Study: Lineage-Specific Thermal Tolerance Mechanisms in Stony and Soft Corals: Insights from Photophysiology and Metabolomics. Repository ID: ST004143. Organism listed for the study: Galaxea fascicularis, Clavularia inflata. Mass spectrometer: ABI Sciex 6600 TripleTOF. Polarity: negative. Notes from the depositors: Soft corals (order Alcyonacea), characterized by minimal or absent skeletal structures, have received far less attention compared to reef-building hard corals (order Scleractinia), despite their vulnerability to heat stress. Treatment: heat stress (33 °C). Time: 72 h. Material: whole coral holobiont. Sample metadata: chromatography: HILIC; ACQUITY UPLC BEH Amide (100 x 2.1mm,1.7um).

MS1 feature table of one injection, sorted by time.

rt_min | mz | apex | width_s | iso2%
5.51 | 259.013 | 9.7e5 | 3 | -
5.54 | 116.929 | 7.5e6 | 19 | -
5.54 | 374.992 | 7.3e5 | 11 | -
5.55 | 194.906 | 7.0e6 | 5 | -
5.55 | 245.043 | 4.2e6 | 3 | -
5.55 | 359.015 | 1.6e6 | 12 | -
5.55 | 172.958 | 1.3e6 | 13 | -
5.55 | 195.906 | 1.3e6 | 5 | -
5.55 | 343.037 | 9.0e5 | 13 | -
5.55 | 117.929 | 8.8e5 | 15 | -
5.55 | 154.947 | 7.9e5 | 13 | -
5.56 | 341.109 | 4.2e6 | 3 | -
5.56 | 377.086 | 5.6e5 | 3 | -
5.58 | 320.092 | 5.1e5 | 3 | -
5.59 | 301.141 | 3.4e6 | 4 | -
5.59 | 211.082 | 8.8e5 | 5 | -
5.59 | 73.029 | 8.4e5 | 5 | -
5.60 | 79.030 | 4.8e6 | 7 | -
5.63 | 157.062 | 5.5e5 | 7 | -
5.63 | 120.032 | 5.1e5 | 74 | -
5.65 | 685.160 | 7.8e5 | 4 | -
5.66 | 180.064 | 2.1e6 | 4 | -
5.67 | 165.019 | 5.2e6 | 3 | -
5.67 | 121.030 | 1.6e6 | 5 | -
5.67 | 726.746 | 7.7e5 | 7 | -
5.67 | 296.901 | 7.2e5 | 7 | -
5.67 | 139.976 | 5.1e5 | 9 | -
5.67 | 782.713 | 4.9e5 | 7 | -
5.68 | 236.861 | 7.9e6 | 6 | -
5.68 | 294.903 | 3.4e6 | 7 | -
5.68 | 252.893 | 2.6e6 | 7 | -
5.68 | 350.869 | 2.5e6 | 8 | 29
5.68 | 490.857 | 1.7e6 | 8 | 34
5.68 | 448.847 | 1.3e6 | 8 | -
5.68 | 432.815 | 9.9e5 | 7 | -
5.68 | 292.828 | 7.3e5 | 6 | -
5.68 | 142.975 | 6.2e5 | 7 | -
5.68 | 646.799 | 5.7e5 | 8 | -
5.68 | 450.845 | 5.0e5 | 8 | -
5.69 | 334.838 | 3.1e6 | 7 | -
5.69 | 392.880 | 3.0e6 | 8 | 31
5.69 | 238.859 | 1.8e6 | 6 | -
5.69 | 546.824 | 1.4e6 | 8 | -
5.69 | 114.980 | 1.3e6 | 7 | -
5.69 | 644.801 | 1.1e6 | 8 | -
5.69 | 686.811 | 1.1e6 | 8 | 49
5.69 | 628.770 | 9.0e5 | 8 | -
5.69 | 336.836 | 8.9e5 | 5 | -
5.69 | 590.833 | 8.1e5 | 7 | -
5.69 | 766.681 | 7.1e5 | 6 | -
5.69 | 530.793 | 7.1e5 | 8 | -
5.69 | 254.891 | 6.5e5 | 6 | -
5.69 | 137.997 | 6.5e5 | 8 | -
5.69 | 742.778 | 5.9e5 | 7 | -
5.69 | 684.736 | 5.7e5 | 8 | -
5.69 | 548.822 | 5.6e5 | 8 | -
5.70 | 588.834 | 1.8e6 | 9 | -
5.70 | 158.970 | 7.3e5 | 7 | -
5.71 | 159.030 | 2.5e6 | 15 | -
5.72 | 88.040 | 9.1e5 | 11 | -
5.73 | 99.009 | 1.3e6 | 11 | -
5.76 | 138.971 | 2.4e6 | 3 | -
5.76 | 198.992 | 1.9e6 | 3 | -
5.76 | 730.846 | 5.5e5 | 11 | -
5.76 | 376.906 | 4.8e5 | 15 | -
5.77 | 494.957 | 6.1e5 | 16 | -
5.79 | 91.030 | 7.5e6 | 14 | -
5.79 | 99.009 | 1.4e6 | 12 | -
5.79 | 94.981 | 1.0e6 | 15 | -
5.79 | 278.929 | 5.4e5 | 17 | -
5.80 | 130.051 | 3.2e6 | 7 | -
5.80 | 134.895 | 8.9e5 | 3 | -
5.81 | 135.030 | 6.1e6 | 7 | -
5.81 | 193.035 | 3.3e6 | 9 | -
5.81 | 95.025 | 2.1e6 | 62 | -
5.81 | 202.120 | 1.4e6 | 7 | -
5.81 | 243.018 | 8.4e5 | 4 | -
5.81 | 295.067 | 5.9e5 | 8 | -
5.82 | 248.078 | 3.0e6 | 3 | -
5.82 | 157.062 | 2.2e6 | 5 | -
5.82 | 165.041 | 1.6e6 | 11 | -
5.82 | 181.072 | 4.9e5 | 9 | -
5.83 | 146.082 | 1.3e6 | 4 | -
5.83 | 195.051 | 1.2e6 | 11 | -
5.83 | 220.119 | 9.9e5 | 4 | -
5.84 | 201.125 | 1.2e6 | 3 | -
5.84 | 212.068 | 5.9e5 | 11 | -
5.84 | 103.004 | 5.4e5 | 17 | -
5.86 | 158.046 | 3.9e6 | 5 | -
5.86 | 191.056 | 8.9e5 | 11 | -
5.86 | 285.029 | 8.7e5 | 8 | -
5.88 | 225.008 | 8.1e5 | 3 | -
5.88 | 399.045 | 6.5e5 | 3 | -
5.88 | 341.077 | 5.7e5 | 4 | -
5.89 | 91.030 | 7.9e6 | 15 | -
5.89 | 149.072 | 6.2e6 | 4 | -
5.89 | 87.020 | 5.4e6 | 51 | -
5.89 | 325.089 | 2.2e6 | 5 | 13
5.89 | 225.088 | 1.5e6 | 5 | -
5.89 | 119.036 | 1.4e6 | 156 | -
